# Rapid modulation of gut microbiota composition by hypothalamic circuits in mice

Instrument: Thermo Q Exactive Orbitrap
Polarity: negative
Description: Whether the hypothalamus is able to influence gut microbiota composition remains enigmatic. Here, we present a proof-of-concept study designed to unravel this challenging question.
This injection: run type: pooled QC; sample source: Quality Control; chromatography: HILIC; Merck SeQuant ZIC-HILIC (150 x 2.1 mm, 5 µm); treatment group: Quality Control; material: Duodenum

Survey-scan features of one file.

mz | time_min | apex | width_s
178.978 | 20.36 | 3.4e4 | 45
191.947 | 20.41 | 5.2e5 | 52
91.028 | 20.41 | 4.5e5 | 64
218.983 | 20.41 | 1.7e5 | 61
178.950 | 20.41 | 7.4e4 | 71
166.925 | 20.41 | 7.2e4 | 45
249.905 | 20.41 | 4.9e4 | 48
344.912 | 20.41 | 3.2e4 | 23
68.996 | 20.47 | 3.1e5 | 29
90.999 | 20.47 | 3.0e5 | 39
208.937 | 20.47 | 2.8e5 | 64
164.928 | 20.47 | 2.2e5 | 52
304.914 | 20.47 | 1.9e5 | 29
259.933 | 20.47 | 1.7e5 | 64
310.931 | 20.47 | 1.2e5 | 68
372.902 | 20.47 | 7.1e4 | 32
389.892 | 20.47 | 4.9e4 | 26
91.097 | 20.47 | 4.1e4 | 42
300.902 | 20.47 | 3.9e4 | 23
140.037 | 20.47 | 3.3e4 | 26
294.885 | 20.47 | 2.9e4 | 16
242.944 | 20.52 | 3.7e5 | 52
181.918 | 20.52 | 9.6e4 | 55
320.887 | 20.52 | 9.4e4 | 36
198.908 | 20.52 | 4.9e4 | 93
338.894 | 20.52 | 4.4e4 | 39
327.233 | 20.52 | 3.7e4 | 71
236.953 | 20.52 | 3.1e4 | 26
225.927 | 20.57 | 4.2e5 | 84
151.027 | 20.57 | 1.3e5 | 26
321.904 | 20.57 | 1.2e5 | 29
286.970 | 20.57 | 8.8e4 | 45
327.921 | 20.57 | 6.3e4 | 61
235.973 | 20.57 | 6.1e4 | 58
232.915 | 20.57 | 5.9e4 | 42
210.932 | 20.57 | 4.2e4 | 32
187.099 | 20.57 | 3.5e4 | 26
400.279 | 20.57 | 3.3e4 | 19
276.924 | 20.63 | 7.8e4 | 74
183.915 | 20.68 | 4.9e4 | 58
62.985 | 20.68 | 2.9e4 | 16
185.094 | 20.73 | 4.0e4 | 61
84.991 | 20.79 | 3.6e4 | 16
453.286 | 20.84 | 4.5e4 | 193
146.925 | 20.84 | 4.2e4 | 16
68.996 | 20.89 | 2.8e5 | 22
303.960 | 20.89 | 6.1e4 | 58
401.291 | 20.89 | 3.1e4 | 32
90.985 | 20.95 | 9.3e4 | 22
170.945 | 20.95 | 4.9e4 | 29
213.911 | 20.95 | 4.2e4 | 16
185.846 | 20.95 | 3.3e4 | 26
134.050 | 20.95 | 2.8e4 | 16
103.041 | 21.00 | 1.2e5 | 556
182.997 | 21.00 | 9.3e4 | 61
182.998 | 21.00 | 8.7e4 | 51
90.986 | 21.00 | 7.1e4 | 106
289.068 | 21.00 | 5.1e4 | 119
136.911 | 21.00 | 3.4e4 | 64
144.993 | 21.00 | 3.4e4 | 45
129.032 | 21.00 | 3.3e4 | 35
188.973 | 21.00 | 3.3e4 | 19
269.088 | 21.05 | 4.1e4 | 26
141.032 | 21.05 | 3.1e4 | 35
122.026 | 21.11 | 1.2e5 | 296
113.026 | 21.11 | 5.2e4 | 61
90.911 | 21.11 | 4.1e4 | 42
62.985 | 21.11 | 3.8e4 | 87
137.037 | 21.11 | 2.7e4 | 67
296.982 | 21.16 | 4.3e4 | 87
187.109 | 21.16 | 3.6e4 | 58
91.021 | 21.21 | 8.0e4 | 144
150.999 | 21.21 | 5.3e4 | 270
144.925 | 21.21 | 3.6e4 | 26
68.996 | 21.27 | 2.8e5 | 19
166.834 | 21.27 | 1.5e5 | 189
90.996 | 21.27 | 1.5e5 | 16
177.041 | 21.27 | 4.6e4 | 26
82.947 | 21.27 | 3.7e4 | 71
271.228 | 21.27 | 2.8e4 | 48
183.849 | 21.32 | 6.1e4 | 106
84.944 | 21.32 | 3.7e4 | 16
142.983 | 21.32 | 3.1e4 | 45
201.125 | 21.37 | 5.0e4 | 80
226.910 | 21.37 | 4.2e4 | 35
84.991 | 21.37 | 4.0e4 | 29
90.993 | 21.43 | 1.5e5 | 26
165.838 | 21.43 | 4.4e4 | 35
170.885 | 21.43 | 3.9e4 | 35
114.991 | 21.43 | 3.8e4 | 74
317.830 | 21.43 | 3.2e4 | 22
185.058 | 21.43 | 3.2e4 | 22
172.987 | 21.43 | 2.7e4 | 23
90.991 | 21.48 | 1.1e5 | 90
91.028 | 21.53 | 4.8e5 | 99
68.996 | 21.53 | 2.6e5 | 32
125.037 | 21.53 | 5.1e4 | 209
210.932 | 21.53 | 3.4e4 | 26
209.067 | 21.59 | 2.5e5 | 13
130.089 | 21.59 | 2.0e5 | 16
147.031 | 21.59 | 4.6e4 | 61
219.015 | 21.59 | 4.3e4 | 48
255.922 | 21.59 | 3.9e4 | 32
175.026 | 21.59 | 2.9e4 | 22
264.935 | 21.59 | 2.5e4 | 26
90.981 | 21.64 | 4.5e5 | 55
146.029 | 21.64 | 3.9e4 | 32
180.068 | 21.64 | 2.9e4 | 29
199.806 | 21.70 | 6.5e4 | 26
187.935 | 21.70 | 3.6e4 | 67
82.947 | 21.70 | 3.4e4 | 38
195.812 | 21.75 | 8.5e4 | 38
159.966 | 21.75 | 5.5e4 | 157
159.067 | 21.75 | 4.3e4 | 16
173.094 | 21.75 | 4.1e4 | 35
238.932 | 21.75 | 3.9e4 | 38
188.859 | 21.75 | 3.9e4 | 64
146.925 | 21.75 | 3.8e4 | 67
197.809 | 21.86 | 9.4e4 | 32
197.068 | 21.86 | 6.3e4 | 48
188.934 | 21.86 | 5.6e4 | 270
313.098 | 21.86 | 5.5e4 | 103
343.894 | 21.86 | 5.4e4 | 90
266.925 | 21.86 | 4.1e4 | 58
172.942 | 21.86 | 3.9e4 | 61
185.846 | 21.86 | 3.0e4 | 32
289.068 | 21.91 | 6.8e4 | 203
69.009 | 21.91 | 4.6e4 | 83
191.863 | 21.91 | 4.4e4 | 173
170.885 | 21.91 | 4.2e4 | 74
156.068 | 21.91 | 4.0e4 | 22
450.287 | 21.91 | 3.5e4 | 16
292.896 | 21.91 | 3.2e4 | 77
225.000 | 21.96 | 6.8e4 | 99
333.938 | 21.96 | 3.5e4 | 19
90.981 | 22.01 | 4.5e5 | 26
174.003 | 22.01 | 3.1e5 | 267
292.987 | 22.01 | 3.7e4 | 48
178.978 | 22.01 | 3.7e4 | 29
84.010 | 22.01 | 3.4e4 | 32
182.997 | 22.12 | 9.0e4 | 51
115.016 | 22.12 | 5.1e4 | 132
189.871 | 22.12 | 3.8e4 | 67
91.098 | 22.12 | 3.8e4 | 35
214.954 | 22.18 | 4.4e4 | 90
282.941 | 22.18 | 3.1e4 | 74
162.984 | 22.18 | 2.8e4 | 29
88.005 | 22.28 | 4.8e4 | 19
82.947 | 22.28 | 3.9e4 | 32
216.884 | 22.28 | 3.3e4 | 74
423.275 | 22.34 | 5.5e4 | 71
146.961 | 22.34 | 4.4e4 | 19
92.035 | 22.39 | 8.7e4 | 376
213.917 | 22.39 | 5.1e4 | 39
216.885 | 22.39 | 4.2e4 | 45
195.907 | 22.39 | 3.6e4 | 51
96.010 | 22.44 | 4.5e4 | 22
265.877 | 22.44 | 3.9e4 | 93
161.047 | 22.50 | 3.6e5 | 16
148.045 | 22.50 | 3.3e5 | 13
123.063 | 22.50 | 2.7e5 | 26
101.026 | 22.50 | 2.4e5 | 16
197.809 | 22.50 | 2.4e5 | 39
164.073 | 22.50 | 2.3e5 | 23
195.812 | 22.50 | 2.0e5 | 23
104.036 | 22.50 | 1.9e5 | 35
146.047 | 22.50 | 1.4e5 | 87
154.059 | 22.50 | 1.4e5 | 10
193.036 | 22.50 | 1.3e5 | 19
199.806 | 22.50 | 9.3e4 | 39
187.110 | 22.50 | 8.9e4 | 32
91.991 | 22.50 | 7.8e4 | 157
160.063 | 22.50 | 7.1e4 | 35
201.125 | 22.50 | 6.0e4 | 32
194.104 | 22.50 | 5.5e4 | 212
113.056 | 22.50 | 5.5e4 | 13
239.078 | 22.50 | 5.2e4 | 39
143.036 | 22.50 | 4.5e4 | 51
198.908 | 22.50 | 4.2e4 | 29
146.029 | 22.50 | 3.9e4 | 39
241.990 | 22.50 | 3.3e4 | 35
264.934 | 22.50 | 2.8e4 | 48
207.052 | 22.55 | 4.0e5 | 26
209.067 | 22.55 | 3.9e5 | 19
130.089 | 22.55 | 2.2e5 | 26
170.834 | 22.55 | 1.7e5 | 51
158.058 | 22.55 | 1.4e5 | 116
179.057 | 22.55 | 9.6e4 | 16
197.853 | 22.55 | 8.1e4 | 55
159.079 | 22.55 | 7.1e4 | 51
199.851 | 22.55 | 4.6e4 | 42
140.037 | 22.55 | 4.5e4 | 106
248.887 | 22.55 | 3.8e4 | 45
88.041 | 22.61 | 1.3e5 | 23
194.083 | 22.61 | 5.8e4 | 29
182.898 | 22.61 | 4.4e4 | 64
142.997 | 22.61 | 4.1e4 | 29
255.922 | 22.61 | 3.2e4 | 26
228.999 | 22.66 | 1.5e5 | 71
343.894 | 22.66 | 4.5e4 | 23
132.068 | 22.66 | 4.1e4 | 26
159.067 | 22.66 | 4.0e4 | 35
168.837 | 22.71 | 1.1e5 | 48
172.831 | 22.71 | 9.7e4 | 42
90.981 | 22.77 | 4.7e5 | 55
102.021 | 22.82 | 2.8e5 | 19
174.042 | 22.82 | 4.6e4 | 23
126.021 | 22.82 | 4.4e4 | 26
91.028 | 22.87 | 4.5e5 | 23
195.856 | 22.87 | 7.6e4 | 39
238.932 | 22.87 | 4.6e4 | 64
327.233 | 22.87 | 3.9e4 | 52
175.026 | 22.93 | 4.0e4 | 51
162.983 | 22.93 | 3.7e4 | 26
214.954 | 22.93 | 3.6e4 | 84
143.072 | 22.93 | 3.5e4 | 16
90.981 | 22.98 | 3.2e5 | 22
68.996 | 22.98 | 2.8e5 | 29
164.958 | 22.98 | 5.5e4 | 196
84.944 | 22.98 | 4.0e4 | 22
90.995 | 23.03 | 1.5e5 | 77
90.992 | 23.03 | 7.6e4 | 16
374.880 | 23.03 | 4.3e4 | 45
179.904 | 23.03 | 4.2e4 | 35
210.951 | 23.03 | 3.1e4 | 45
316.921 | 23.09 | 1.0e5 | 122
229.006 | 23.09 | 7.2e4 | 119
213.911 | 23.09 | 5.7e4 | 199
266.925 | 23.09 | 3.0e4 | 39
175.970 | 23.09 | 2.9e4 | 35
146.973 | 23.14 | 7.6e4 | 295
90.911 | 23.14 | 5.0e4 | 51
116.909 | 23.14 | 4.6e4 | 22
400.279 | 23.14 | 3.5e4 | 26
157.013 | 23.19 | 3.1e5 | 427
92.929 | 23.19 | 9.1e4 | 189
113.026 | 23.19 | 5.0e4 | 113
403.307 | 23.19 | 4.8e4 | 93
173.966 | 23.19 | 4.8e4 | 186
401.899 | 23.19 | 4.2e4 | 38
299.931 | 23.19 | 3.4e4 | 48
117.057 | 23.25 | 5.9e4 | 183
135.922 | 23.25 | 5.4e4 | 177
137.037 | 23.25 | 4.3e4 | 64
255.922 | 23.30 | 4.7e4 | 58
91.027 | 23.35 | 4.1e5 | 22
144.925 | 23.35 | 5.4e4 | 71
213.917 | 23.35 | 4.8e4 | 35
177.907 | 23.35 | 4.7e4 | 148
264.934 | 23.35 | 4.4e4 | 26
131.047 | 23.41 | 3.5e4 | 29
135.052 | 23.41 | 2.4e4 | 26
248.887 | 23.41 | 2.2e4 | 16
201.125 | 23.46 | 5.3e4 | 183
88.989 | 23.46 | 5.3e4 | 183
130.993 | 23.46 | 4.7e4 | 38
453.305 | 23.46 | 4.5e4 | 45
82.947 | 23.46 | 4.1e4 | 35
159.987 | 23.46 | 3.8e4 | 19
141.032 | 23.46 | 3.1e4 | 29
401.291 | 23.46 | 3.1e4 | 29
91.028 | 23.51 | 4.6e5 | 35
211.914 | 23.51 | 1.1e5 | 148
146.961 | 23.51 | 8.1e4 | 32
165.838 | 23.51 | 3.7e4 | 106
182.897 | 23.51 | 2.9e4 | 55
265.950 | 23.57 | 6.7e4 | 148
296.982 | 23.57 | 4.3e4 | 35
333.938 | 23.57 | 4.0e4 | 55
192.960 | 23.57 | 3.3e4 | 84
187.110 | 23.62 | 7.8e4 | 13
313.238 | 23.62 | 7.3e4 | 113
189.871 | 23.62 | 4.2e4 | 58
143.036 | 23.62 | 3.9e4 | 19
196.922 | 23.62 | 3.6e4 | 29
140.037 | 23.68 | 4.3e4 | 74
181.038 | 23.73 | 7.3e4 | 68
453.286 | 23.73 | 5.1e4 | 93
328.903 | 23.73 | 3.8e4 | 36
292.896 | 23.73 | 2.7e4 | 36
159.067 | 23.73 | 2.5e4 | 26
68.996 | 23.78 | 3.1e5 | 52
137.047 | 23.78 | 4.7e4 | 106
74.025 | 23.78 | 4.4e4 | 35
90.975 | 23.78 | 4.0e4 | 29
226.910 | 23.84 | 1.6e5 | 84
327.233 | 23.84 | 4.5e4 | 42
156.068 | 23.84 | 4.0e4 | 122
91.029 | 23.89 | 7.4e4 | 23
136.896 | 23.89 | 6.1e4 | 65
313.098 | 23.89 | 5.3e4 | 138
277.906 | 23.89 | 4.8e4 | 39
190.950 | 23.89 | 4.7e4 | 48
245.903 | 23.89 | 3.7e4 | 42
191.860 | 23.89 | 3.5e4 | 29
243.062 | 23.89 | 3.4e4 | 23
138.861 | 23.89 | 3.4e4 | 23
192.930 | 23.94 | 3.8e5 | 52
194.925 | 23.94 | 1.9e5 | 48
209.920 | 23.94 | 1.2e5 | 68
146.925 | 23.94 | 1.2e5 | 52
182.998 | 23.94 | 9.1e4 | 151
262.912 | 23.94 | 5.1e4 | 52
90.981 | 24.00 | 4.5e5 | 45
260.916 | 24.00 | 8.3e4 | 48
228.905 | 24.00 | 6.6e4 | 106
270.935 | 24.00 | 4.1e4 | 48
121.031 | 24.05 | 1.8e5 | 460
148.920 | 24.05 | 4.9e4 | 39
115.016 | 24.05 | 3.9e4 | 16
310.932 | 24.05 | 3.5e4 | 29
292.987 | 24.05 | 3.2e4 | 52
247.892 | 24.11 | 1.2e5 | 87
238.932 | 24.16 | 4.5e4 | 68
236.955 | 24.16 | 3.2e4 | 45
178.978 | 24.16 | 3.0e4 | 45
291.899 | 24.16 | 2.7e4 | 13
90.911 | 24.21 | 5.0e4 | 19
90.934 | 24.21 | 4.3e4 | 23
136.911 | 24.21 | 4.0e4 | 45
82.946 | 24.21 | 3.1e4 | 29
114.991 | 24.27 | 3.8e4 | 26
244.896 | 24.27 | 3.2e4 | 42
91.028 | 24.32 | 4.2e5 | 29
132.031 | 24.32 | 3.4e4 | 36
229.006 | 24.38 | 7.1e4 | 26
91.097 | 24.38 | 4.7e4 | 65
219.015 | 24.38 | 3.3e4 | 26
255.922 | 24.38 | 3.0e4 | 19
265.877 | 24.43 | 3.5e4 | 29
172.942 | 24.43 | 2.8e4 | 45
130.052 | 24.48 | 1.3e5 | 71
154.059 | 24.48 | 5.8e4 | 29
113.026 | 24.48 | 5.2e4 | 26
146.029 | 24.48 | 3.5e4 | 39
118.052 | 24.54 | 5.3e5 | 42
207.052 | 24.54 | 2.9e5 | 26
161.047 | 24.54 | 2.0e5 | 13
209.067 | 24.54 | 2.0e5 | 23
148.045 | 24.54 | 1.6e5 | 36
130.089 | 24.54 | 1.5e5 | 13
123.063 | 24.54 | 1.2e5 | 26
92.011 | 24.54 | 9.4e4 | 39
193.036 | 24.54 | 8.2e4 | 39
179.057 | 24.54 | 7.5e4 | 61
226.065 | 24.54 | 6.7e4 | 119
74.025 | 24.54 | 6.2e4 | 26
195.052 | 24.54 | 5.2e4 | 68
151.062 | 24.54 | 4.5e4 | 39
177.041 | 24.54 | 3.9e4 | 65
162.983 | 24.54 | 3.4e4 | 42
171.948 | 24.54 | 3.1e4 | 39
68.996 | 24.59 | 3.0e5 | 32
164.958 | 24.59 | 4.8e4 | 55
159.966 | 24.65 | 4.9e4 | 55
291.899 | 24.65 | 4.6e4 | 29
129.057 | 24.70 | 2.2e5 | 829
245.903 | 24.70 | 4.1e4 | 90
118.905 | 24.70 | 4.1e4 | 51
292.896 | 24.70 | 3.8e4 | 51
142.997 | 24.70 | 3.7e4 | 42
82.947 | 24.70 | 3.4e4 | 45
239.078 | 24.70 | 2.9e4 | 58
91.028 | 24.75 | 4.3e5 | 23
258.916 | 24.75 | 1.2e5 | 55
182.998 | 24.75 | 1.1e5 | 64
187.872 | 24.75 | 7.9e4 | 42
142.983 | 24.75 | 5.9e4 | 305
180.068 | 24.75 | 5.1e4 | 65
143.036 | 24.75 | 4.7e4 | 32
187.943 | 24.75 | 4.6e4 | 29
69.009 | 24.75 | 4.3e4 | 180
155.875 | 24.75 | 4.1e4 | 42
153.901 | 24.75 | 3.8e4 | 51
94.973 | 24.81 | 4.8e4 | 16
174.042 | 24.81 | 4.6e4 | 48
91.033 | 24.81 | 4.1e4 | 64
173.967 | 24.81 | 3.9e4 | 16
90.981 | 24.86 | 4.4e5 | 42
453.286 | 24.86 | 4.9e4 | 324
255.922 | 24.86 | 4.2e4 | 54
343.894 | 24.86 | 3.3e4 | 29
210.951 | 24.86 | 2.6e4 | 36
171.079 | 24.91 | 4.3e4 | 58
205.840 | 24.91 | 4.3e4 | 103
299.931 | 24.91 | 3.7e4 | 58
160.063 | 24.91 | 2.5e4 | 26
102.021 | 24.97 | 2.3e5 | 26
170.945 | 24.97 | 6.9e4 | 155
159.067 | 24.97 | 5.4e4 | 96
134.051 | 24.97 | 4.6e4 | 32
132.068 | 24.97 | 4.3e4 | 32
125.874 | 24.97 | 3.3e4 | 58
185.094 | 24.97 | 3.1e4 | 39
160.880 | 24.97 | 2.7e4 | 35
305.876 | 24.97 | 2.6e4 | 32
84.944 | 25.02 | 3.9e4 | 48
90.985 | 25.07 | 5.9e4 | 29
147.031 | 25.07 | 5.0e4 | 77
175.026 | 25.07 | 4.2e4 | 35
